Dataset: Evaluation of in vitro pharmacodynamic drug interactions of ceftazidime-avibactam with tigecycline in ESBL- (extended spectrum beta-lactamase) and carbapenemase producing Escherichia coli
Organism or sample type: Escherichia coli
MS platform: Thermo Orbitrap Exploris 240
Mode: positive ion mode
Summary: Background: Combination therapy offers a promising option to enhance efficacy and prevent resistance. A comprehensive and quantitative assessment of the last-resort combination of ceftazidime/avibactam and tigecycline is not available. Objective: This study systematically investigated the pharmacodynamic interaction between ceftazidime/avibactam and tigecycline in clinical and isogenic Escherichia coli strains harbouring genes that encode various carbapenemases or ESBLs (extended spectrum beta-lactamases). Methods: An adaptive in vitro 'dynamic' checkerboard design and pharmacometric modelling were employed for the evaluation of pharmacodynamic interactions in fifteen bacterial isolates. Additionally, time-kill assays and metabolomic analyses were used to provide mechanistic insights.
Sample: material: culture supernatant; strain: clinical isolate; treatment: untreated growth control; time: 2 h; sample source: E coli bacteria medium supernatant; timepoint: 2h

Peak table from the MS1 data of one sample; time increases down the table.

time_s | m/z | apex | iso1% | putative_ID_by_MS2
1 | 122.0809 | 1.5e7 | - |
1 | 116.0704 | 2.4e7 | - |
7 | 116.0704 | 2.4e7 | - |
15 | 122.0810 | 1.4e7 | - |
16 | 116.0704 | 2.4e7 | 0 |
16 | 122.0809 | 1.5e7 | - |
29 | 116.0704 | 2.4e7 | - |
32 | 122.0810 | 1.5e7 | - |
39 | 116.0704 | 2.3e7 | - |
39 | 122.0810 | 1.4e7 | - |
43 | 406.2434 | 1.9e7 | 20 |
43 | 418.2434 | 8.7e6 | 21 |
44 | 663.4528 | 1.8e7 | 45 |
48 | 298.3465 | 1.3e7 | 19 | C20H44N+
48 | 294.2425 | 9.4e6 | 19 | C18H32NO2+
49 | 296.2581 | 1.5e7 | 19 | C18H34NO2+
49 | 370.2698 | 8.8e6 | - |
49 | 340.2228 | 7.9e6 | 18 |
50 | 271.2015 | 1.4e7 | - | C14H27N2O3+
50 | 227.1753 | 7.9e6 | 11 | C12H23N2O2+
51 | 439.2912 | 1.1e8 | 23 | C22H39N4O5+
51 | 441.3068 | 7.7e7 | 23 |
51 | 211.1440 | 2.5e7 | 11 |
51 | 514.3230 | 1.5e7 | - | C24H44N5O7+
51 | 413.2757 | 1.4e7 | - | C20H37N4O5+
51 | 356.2178 | 1.3e7 | 17 |
51 | 510.3282 | 1.2e7 | - | C25H44N5O6+
51 | 427.2913 | 9.8e6 | - | C21H39N4O5+
51 | 491.2860 | 8.5e6 | - | C25H39N4O6+
51 | 470.2969 | 8.0e6 | - | C22H40N5O6+
52 | 116.0705 | 1.6e7 | - |
52 | 197.1283 | 1.0e7 | - |
52 | 245.1283 | 9.0e6 | - |
53 | 100.0756 | 1.2e7 | - |
54 | 342.2020 | 4.0e7 | 18 | C16H28N3O5+
54 | 195.1126 | 9.9e6 | 10 | C10H15N2O2+
54 | 132.1017 | 8.5e6 | - |
55 | 275.2074 | 1.4e7 | 13 |
57 | 100.0755 | 3.1e7 | - |
59 | 100.0755 | 3.7e7 | - |
60 | 344.2539 | 8.4e7 | 17 |
60 | 342.2382 | 7.8e7 | 17 |
60 | 685.4846 | 1.3e7 | 36 |
60 | 687.5007 | 8.7e6 | 41 |
61 | 671.4691 | 1.1e7 | 44 |
62 | 245.1856 | 1.6e8 | 12 | C12H25N2O3+
62 | 328.2226 | 6.6e7 | 17 |
62 | 279.1699 | 2.5e7 | 15 |
64 | 116.0704 | 2.2e7 | - |
64 | 316.2227 | 1.9e7 | 14 | C15H30N3O4+
65 | 100.0755 | 4.7e7 | - |
67 | 116.0704 | 2.1e7 | - |
67 | 122.0810 | 1.6e7 | - |
70 | 100.0755 | 4.0e7 | - |
72 | 100.0755 | 3.4e7 | - |
72 | 132.1017 | 7.9e6 | - |
73 | 116.0704 | 2.5e7 | - |
83 | 332.3308 | 7.7e6 | 25 | C23H42N+
88 | 251.1499 | 7.4e7 | 12 |
89 | 100.0755 | 3.7e7 | - |
91 | 271.2013 | 5.2e7 | 14 |
91 | 241.1545 | 1.8e7 | 11 |
91 | 158.1174 | 1.5e7 | 9 |
92 | 257.1857 | 5.4e7 | 12 | C13H25N2O3+
93 | 305.1856 | 2.2e7 | 18 | C17H25N2O3+
93 | 227.1389 | 2.0e7 | 11 | C11H19N2O3+
93 | 289.1580 | 1.0e7 | 14 | C13H25N2O3S+
94 | 291.1700 | 1.7e7 | 16 | C16H23N2O3+
94 | 354.2384 | 1.0e7 | 20 | C18H32N3O4+
95 | 100.0755 | 9.0e7 | 6 |
95 | 151.1228 | 8.8e6 | 10 | C9H15N2+
98 | 359.1810 | 1.1e7 | 17 | C16H27N2O7+
101 | 255.1701 | 3.4e7 | 14 | C13H23N2O3+
101 | 321.1805 | 3.2e7 | 16 | C17H25N2O4+
101 | 259.1650 | 1.9e7 | 11 | C12H23N2O4+
101 | 307.1650 | 1.5e7 | - | C16H23N2O4+
101 | 166.0860 | 8.1e6 | - | C9H12NO2+
101 | 386.2282 | 8.1e6 | - |
102 | 342.2019 | 2.0e8 | 17 | C16H28N3O5+
102 | 356.2177 | 3.1e7 | 17 | C17H30N3O5+
102 | 376.1863 | 2.2e7 | 23 |
102 | 118.0861 | 1.8e7 | 6 | C5H12NO2+
102 | 392.2540 | 1.6e7 | 21 |
102 | 586.3801 | 1.6e7 | 36 |
102 | 155.0813 | 1.5e7 | - | C7H10N2O2 [M+H]+
102 | 132.1017 | 1.4e7 | 7 |
102 | 277.1178 | 1.2e7 | 17 |
102 | 489.3066 | 1.1e7 | 28 | C26H41N4O5+
102 | 316.1288 | 1.0e7 | - | C16H18N3O4+
102 | 261.1230 | 9.8e6 | 19 | C14H17N2O3+
102 | 439.2548 | 9.0e6 | - | C21H35N4O6+
102 | 245.0952 | 1.9e7 | 10 |
102 | 358.2697 | 1.2e7 | 22 |
102 | 181.0970 | 8.9e6 | - | C9H13N2O2+
102 | 412.2228 | 8.2e6 | 24 |
103 | 122.0810 | 1.0e7 | - |
103 | 185.0918 | 8.4e6 | 8 |
104 | 199.1075 | 1.5e7 | 7 | C9H15N2O3+
105 | 441.3067 | 9.7e7 | 21 | C22H41N4O5+
106 | 86.0963 | 8.7e6 | - | C5H12N+
110 | 289.1543 | 2.9e7 | 17 | C16H21N2O3+
110 | 88.1119 | 1.1e7 | - |
112 | 245.0953 | 1.5e7 | 11 |
113 | 122.0810 | 1.3e7 | - |
116 | 241.1545 | 1.9e7 | 13 |
117 | 485.2600 | 6.1e7 | 23 |
117 | 243.1337 | 5.7e7 | 11 | C11H19N2O4+
124 | 376.2227 | 1.0e7 | - |
125 | 687.5005 | 3.7e7 | 38 |
125 | 116.0704 | 3.6e7 | 7 |
125 | 122.0810 | 1.2e7 | - |
126 | 227.1753 | 1.9e7 | 12 | C12H23N2O2+
127 | 344.2539 | 3.9e8 | 18 |
127 | 685.4847 | 2.1e7 | 38 |
127 | 572.4010 | 8.2e6 | 31 |
127 | 229.1545 | 7.1e7 | - |
128 | 213.1596 | 7.9e6 | 11 |
132 | 342.2383 | 3.3e8 | 18 |
134 | 683.4689 | 1.7e7 | 41 |
135 | 279.1699 | 1.8e8 | 16 |
141 | 116.0704 | 2.4e7 | - |
141 | 122.0810 | 1.2e7 | - |
143 | 427.2911 | 2.1e7 | 24 | C21H39N4O5+
146 | 313.1543 | 1.1e7 | 22 |
148 | 86.0963 | 1.7e7 | 6 | C5H12N+
149 | 245.1856 | 6.4e8 | 13 |
150 | 275.1387 | 1.3e7 | 18 | C15H19N2O3+
151 | 122.0810 | 1.1e7 | - |
152 | 330.2383 | 9.5e6 | 17 |
153 | 413.2755 | 2.3e7 | 24 | C20H37N4O5+
157 | 251.1499 | 2.6e8 | 12 |
157 | 439.2910 | 7.9e7 | 23 | C22H39N4O5+
162 | 122.0810 | 1.1e7 | - |
163 | 328.2225 | 2.5e8 | 16 |
163 | 655.4376 | 1.9e7 | 35 |
170 | 279.1698 | 1.5e8 | 15 |
170 | 116.0704 | 2.1e7 | - |
178 | 471.2444 | 1.1e7 | 24 | C21H35N4O8+
179 | 491.2858 | 2.1e7 | 26 | C25H39N4O6+
179 | 408.2489 | 8.1e6 | 26 |
180 | 116.0704 | 2.2e7 | - |
181 | 265.1543 | 1.3e8 | 13 | C14H21N2O3+
181 | 394.2333 | 2.8e7 | 21 |
185 | 122.0810 | 1.1e7 | - |
186 | 104.1069 | 1.8e7 | - | Choline, C5H14NO [M]+
187 | 114.0660 | 2.8e7 | - |
190 | 114.0660 | 2.7e7 | 5 |
191 | 104.1068 | 3.0e7 | - | Choline, C5H14NO [M]+
192 | 116.0704 | 2.1e7 | - |
193 | 229.1544 | 1.9e8 | - |
193 | 263.1421 | 5.6e7 | 11 | C11H23N2O3S+
193 | 122.0810 | 1.2e7 | - |
193 | 314.2071 | 8.0e6 | 17 |
193 | 104.1068 | 3.8e7 | - | Choline, C5H14NO [M]+
194 | 116.0704 | 2.1e7 | - |
197 | 269.1063 | 4.5e7 | 11 | C11H17N4O2S+
200 | 116.0704 | 2.1e7 | - |
203 | 116.0704 | 2.1e7 | - |
204 | 104.1068 | 1.4e8 | 5 | Choline, C5H14NO [M]+
205 | 544.3696 | 8.6e6 | 32 |
206 | 104.1068 | 1.6e8 | - |
211 | 104.1068 | 1.8e8 | 0 |
211 | 522.4217 | 1.9e7 | 27 |
211 | 105.1101 | 9.8e6 | 3 |
214 | 316.2225 | 1.1e8 | 15 | C15H30N3O4+
215 | 546.3854 | 1.4e7 | 27 |
215 | 237.1343 | 1.3e7 | 14 |
215 | 199.1439 | 9.9e6 | 12 | C10H19N2O2+
216 | 236.1219 | 8.2e6 | 7 |
218 | 235.1185 | 7.2e7 | - | C11H15N4O2+
219 | 336.1913 | 2.7e7 | 19 |
220 | 231.1699 | 8.8e8 | 12 | C11H23N2O3+
220 | 72.0806 | 1.8e7 | 7 |
220 | 247.1074 | 1.1e7 | 15 | C13H15N2O3+
223 | 270.1920 | 2.5e8 | 12 | C12H24N5O2+
224 | 231.1699 | 8.6e8 | - | C11H23N2O3+
224 | 130.0973 | 1.8e7 | 6 | C5H12N3O+
224 | 132.1017 | 1.7e7 | - | C6H14NO2+
225 | 70.0649 | 1.0e7 | - |
228 | 86.0962 | 2.3e7 | - | C5H12N+
233 | 314.2070 | 3.8e7 | 17 |
233 | 304.1764 | 1.9e7 | 16 |
235 | 122.0810 | 1.2e7 | - |
236 | 132.1017 | 4.4e7 | - | C6H14NO2+
241 | 132.1017 | 5.5e7 | - | C6H14NO2+
242 | 510.3279 | 1.4e7 | 28 |
244 | 326.2070 | 2.0e7 | - | C16H28N3O4+
246 | 229.1543 | 8.1e8 | - |
246 | 132.1017 | 6.6e7 | - | C6H14NO2+
249 | 360.1913 | 1.0e7 | 23 |
250 | 265.1543 | 7.4e7 | 15 |
252 | 263.1421 | 3.3e7 | 11 | C11H23N2O3S+
254 | 122.0810 | 1.1e7 | - |
256 | 394.2332 | 2.0e7 | 23 |
257 | 229.1482 | 1.3e7 | - |
257 | 622.3799 | 1.1e7 | 38 | C31H52N5O8+
259 | 70.0638 | 9.8e6 | 7 |
259 | 229.1543 | 1.7e9 | 12 |
259 | 116.0705 | 1.7e7 | - |
259 | 70.0650 | 1.2e7 | 5 |
260 | 86.0962 | 3.2e7 | - | C5H12N+
260 | 276.1702 | 1.3e7 | 18 | C15H22N3O2+
260 | 230.1515 | 1.3e7 | 9 |
261 | 229.1631 | 1.1e7 | - |
263 | 132.1018 | 1.0e8 | - |
265 | 242.1859 | 1.2e8 | - | C12H24N3O2+
265 | 514.3228 | 2.7e7 | 26 | C24H44N5O7+
265 | 229.1617 | 1.4e7 | - |
267 | 166.0860 | 6.9e7 | - | C9H12NO2+
267 | 86.0963 | 4.5e7 | - | C5H12N+
267 | 229.1482 | 9.0e6 | - |
269 | 242.1859 | 1.5e8 | 12 | C12H24N3O2+
269 | 470.2967 | 1.3e7 | - | C22H40N5O6+
269 | 573.3960 | 1.1e7 | 32 |
271 | 560.3645 | 2.4e7 | 28 |
271 | 231.1124 | 1.6e7 | 16 |
271 | 122.0810 | 1.2e7 | - |
272 | 132.1017 | 1.8e8 | - |
273 | 86.0962 | 6.2e7 | - | C5H12N+
273 | 332.2175 | 5.3e7 | 15 | C15H30N3O5+
275 | 120.0806 | 5.7e7 | - | C8H10N+
278 | 116.0704 | 2.1e7 | - |
279 | 295.1647 | 1.4e8 | 16 | C15H23N2O4+
281 | 249.1265 | 1.4e7 | 14 | C10H21N2O3S+
282 | 86.0962 | 8.8e7 | - | C5H12N+
284 | 594.3487 | 2.6e7 | 32 |
284 | 70.0650 | 7.7e6 | - |
284 | 263.1291 | 7.8e6 | 11 |
285 | 166.0860 | 6.4e8 | 0 |
285 | 70.0638 | 1.0e7 | - |
286 | 263.1386 | 1.2e9 | - |
286 | 120.0806 | 1.6e8 | 8 | C8H10N+
286 | 86.0963 | 9.3e7 | 1 | C5H12N+
286 | 167.0894 | 6.3e7 | 5 |
287 | 132.1017 | 2.8e8 | - |
288 | 120.0806 | 1.6e8 | 9 | C8H10N+
288 | 172.1062 | 1.4e7 | 5 |
288 | 70.0649 | 9.4e6 | - |
289 | 264.1419 | 1.8e8 | 5 |
289 | 263.1458 | 1.3e7 | - |
290 | 304.1762 | 2.3e8 | 15 |
292 | 86.0962 | 1.8e8 | - | C5H12N+
292 | 231.1125 | 1.1e7 | 17 |
293 | 86.0962 | 2.0e8 | - | C5H12N+
295 | 86.0963 | 2.6e8 | - | C5H12N+
297 | 132.1016 | 8.1e8 | - | C6H14NO2+
297 | 256.1765 | 3.2e8 | 11 | C11H22N5O2+
299 | 139.1188 | 9.8e6 | - |
300 | 132.1017 | 1.0e9 | 7 | C6H14NO2+
300 | 86.0963 | 3.5e8 | 6 | C5H12N+
302 | 329.1492 | 4.5e7 | 20 |
302 | 122.0810 | 1.1e7 | - |
303 | 254.1609 | 4.2e8 | 12 | C11H20N5O2+
303 | 86.0963 | 3.4e8 | 6 | C5H12N+
303 | 133.1050 | 6.1e7 | - |
306 | 371.2285 | 1.2e7 | 18 | C17H31N4O5+
307 | 86.0963 | 1.5e8 | - | C5H12N+
307 | 166.0860 | 5.3e7 | - | C9H12NO2+
312 | 215.1388 | 4.8e7 | - | C10H19N2O3+
312 | 260.1424 | 2.3e7 | 12 | C11H22N3O2S+
312 | 133.1050 | 1.9e7 | - |
312 | 116.0704 | 2.1e7 | - |
313 | 276.1702 | 1.6e8 | 15 | C15H22N3O2+
313 | 86.0962 | 1.1e8 | 6 | C5H12N+
314 | 122.0810 | 1.3e7 | - |
314 | 129.1021 | 8.5e6 | - |
315 | 86.0963 | 1.0e8 | 6 | C5H12N+
316 | 320.1634 | 4.3e7 | 13 | C13H26N3O4S+
317 | 229.1544 | 5.4e7 | - |
318 | 301.1291 | 1.7e7 | 16 | C15H17N4O3+
319 | 228.1704 | 6.2e7 | - | C11H22N3O2+
320 | 411.2598 | 1.1e7 | 22 |
321 | 86.0963 | 1.4e8 | - | C5H12N+
321 | 139.1189 | 7.8e6 | - |
322 | 217.1544 | 1.4e8 | 10 |
322 | 374.2282 | 1.1e7 | 20 |
322 | 122.0810 | 1.1e7 | - |
324 | 534.3493 | 8.4e6 | 34 |
325 | 86.0963 | 2.0e8 | - | C5H12N+
325 | 228.1704 | 1.4e8 | 12 | C11H22N3O2+
325 | 139.1189 | 1.1e7 | - |
325 | 479.2972 | 7.7e6 | 26 | C23H39N6O5+
326 | 132.1017 | 4.8e8 | 6 | C6H14NO2+
326 | 545.3651 | 3.2e7 | 25 |
327 | 86.0963 | 2.0e8 | 5 | C5H12N+
327 | 356.1579 | 1.8e7 | 18 | C14H27KN3O5+
327 | 159.1126 | 1.1e7 | 8 | C7H15N2O2+
327 | 311.1023 | 9.3e6 | 22 | C17H15N2O4+
327 | 340.1839 | 8.6e6 | 18 | C14H27N3NaO5+
328 | 318.2018 | 1.4e8 | 15 | C14H28N3O5+
328 | 118.0861 | 5.1e7 | - |
328 | 415.2547 | 2.6e7 | 21 | C19H35N4O6+
328 | 635.3964 | 2.4e7 | 31 |
328 | 312.1915 | 1.7e7 | 17 |
328 | 532.3334 | 1.5e7 | 34 |
328 | 187.1075 | 1.5e7 | 10 | C8H15N2O3+
329 | 86.0963 | 1.9e8 | 6 | C5H12N+
329 | 543.3494 | 1.5e7 | 31 |
331 | 118.0861 | 7.0e7 | - |
335 | 226.1548 | 1.7e8 | 12 | C11H20N3O2+
335 | 116.0705 | 1.9e7 | - | C5H10NO2+
337 | 116.0705 | 2.0e7 | - | C5H10NO2+
338 | 249.1264 | 6.9e7 | 10 | C10H20N2O3S [M+H]+
338 | 118.0861 | 1.8e8 | - |
338 | 295.1648 | 1.3e8 | 15 |
340 | 215.1388 | 1.5e8 | - | C10H19N2O3+
342 | 118.0861 | 2.2e8 | 0 |
342 | 132.1018 | 7.8e7 | - |
342 | 235.1650 | 1.7e7 | - |
342 | 119.0894 | 1.2e7 | - |
343 | 254.1608 | 6.8e7 | 11 | C11H20N5O2+
343 | 371.2398 | 4.0e7 | 15 |
344 | 122.0810 | 1.2e7 | - |
348 | 332.2175 | 1.4e7 | 18 | C15H30N3O5+
348 | 205.0970 | 9.0e6 | 13 | Tryptophan, C11H12N2O2 [M+H]+
349 | 118.0860 | 1.8e8 | - |
349 | 188.0704 | 1.8e7 | 11 |
350 | 318.2019 | 2.1e7 | 16 |
351 | 86.0962 | 2.6e7 | - | C5H12N+
351 | 532.3332 | 1.4e7 | 27 |
352 | 215.1386 | 1.2e9 | 11 | C10H19N2O3+
352 | 70.0650 | 1.1e7 | 4 |
352 | 216.1357 | 8.7e6 | 11 |
355 | 86.0962 | 2.1e7 | - | C5H12N+
356 | 281.1491 | 7.7e7 | 13 | Tyrosyl-Valine, C14H20N2O4 [M+H]+
356 | 146.1173 | 1.0e7 | 9 | C7H16NO2+
357 | 104.0527 | 8.8e6 | - | C4H10NS+
358 | 133.0315 | 2.7e7 | - | C5H9O2S+
360 | 564.3051 | 2.2e7 | 29 |
362 | 247.1107 | 3.3e8 | 10 |
362 | 350.1739 | 1.3e8 | 13 |
362 | 86.0962 | 1.9e7 | - | C5H12N+
363 | 596.2772 | 4.2e7 | 27 |
363 | 699.3401 | 8.7e6 | 32 |
365 | 116.0704 | 2.1e7 | - |
365 | 388.1299 | 1.2e7 | 17 |
365 | 635.3422 | 1.1e7 | 31 |
365 | 552.2512 | 8.7e6 | 21 |
365 | 156.0719 | 8.5e6 | - |
366 | 306.1479 | 1.8e7 | 13 | C12H24N3O4S+
366 | 498.3029 | 1.0e7 | 23 | C22H40N7O6+
366 | 150.0581 | 3.3e8 | 6 |
366 | 133.0316 | 6.7e7 | 5 | C5H9O2S+
367 | 156.0720 | 9.1e6 | - |
368 | 286.1758 | 3.4e8 | 14 |
368 | 571.3442 | 3.3e7 | 27 |
368 | 104.0527 | 3.1e7 | 4 | C4H10NS+
368 | 324.1317 | 1.2e7 | 12 |
369 | 489.2370 | 9.6e6 | - | C21H37N4O7S+
371 | 203.1388 | 1.1e8 | 9 | C9H19N2O3+
371 | 122.0810 | 1.2e7 | - |
373 | 295.1761 | 1.3e7 | 15 | C14H23N4O3+
374 | 86.0963 | 1.9e7 | - | C5H12N+
375 | 374.2282 | 1.9e7 | 18 |
376 | 226.1548 | 7.0e7 | 11 | C11H20N3O2+
376 | 132.1017 | 4.3e7 | - |
379 | 115.0864 | 1.6e7 | 12 |
380 | 279.1336 | 1.6e7 | 14 | tyrosyl-proline, C14H18N2O4 [M+H]+
380 | 286.2122 | 1.3e7 | 15 | C14H28N3O3+
381 | 237.1231 | 8.9e7 | 11 | C12H17N2O3+
381 | 118.0861 | 2.9e7 | - |
382 | 360.2125 | 1.3e8 | 15 |
382 | 342.2021 | 9.8e6 | 17 | C16H28N3O5+
383 | 132.1017 | 3.7e7 | - | C6H14NO2+
385 | 233.1493 | 3.3e8 | 11 |
386 | 72.0806 | 2.8e7 | - |
386 | 146.0922 | 1.8e7 | 5 | 4-guanidinobutanoic acid, C5H11N3O2 [M+H]+
388 | 392.1847 | 7.9e6 | 17 | C16H30N3O6S+
389 | 115.0864 | 5.0e7 | 5 | C5H11N2O+
390 | 320.1964 | 8.5e6 | 19 | C17H26N3O3+
391 | 118.0860 | 1.1e8 | - |
391 | 203.1388 | 4.6e7 | 10 | C9H19N2O3+
391 | 72.0806 | 7.9e7 | - |
392 | 394.1969 | 1.3e7 | 19 | C19H28N3O6+
393 | 118.0860 | 3.9e8 | - |
393 | 72.0806 | 1.1e8 | - |
393 | 267.1336 | 2.7e7 | 12 | H-Thr-Phe-OH, C13H18N2O4 [M+H]+
393 | 150.0581 | 1.6e7 | - | Methionine, C5H11NO2S [M+H]+
393 | 440.2498 | 1.3e7 | 19 | C20H34N5O6+
393 | 314.2183 | 8.0e6 | 15 | C14H28N5O3+
394 | 72.0806 | 1.1e8 | - |
394 | 101.0595 | 1.9e7 | - | C5H9O2+
395 | 116.0704 | 4.9e7 | - |
395 | 100.0755 | 2.3e7 | 7 |
396 | 72.0806 | 1.4e8 | - |
397 | 72.0806 | 1.6e8 | 0 |
397 | 119.0895 | 2.5e7 | 2 |
398 | 304.1863 | 2.5e7 | 13 | C13H26N3O5+
399 | 101.0595 | 5.2e7 | 5 | C5H9O2+
399 | 119.0893 | 2.5e7 | 2 |
399 | 73.0839 | 8.8e6 | - |
399 | 316.1863 | 8.0e6 | 17 | C14H26N3O5+
400 | 70.0650 | 1.9e7 | - |
400 | 295.1760 | 1.6e7 | 16 | C14H23N4O3+
401 | 116.0704 | 3.4e8 | 2 |
401 | 358.1968 | 2.5e7 | 17 |
401 | 130.0860 | 1.0e7 | 6 | C6H12NO2+
402 | 118.0860 | 4.5e8 | 0 |
402 | 72.0806 | 2.1e8 | 4 |
402 | 70.0650 | 4.2e7 | - |
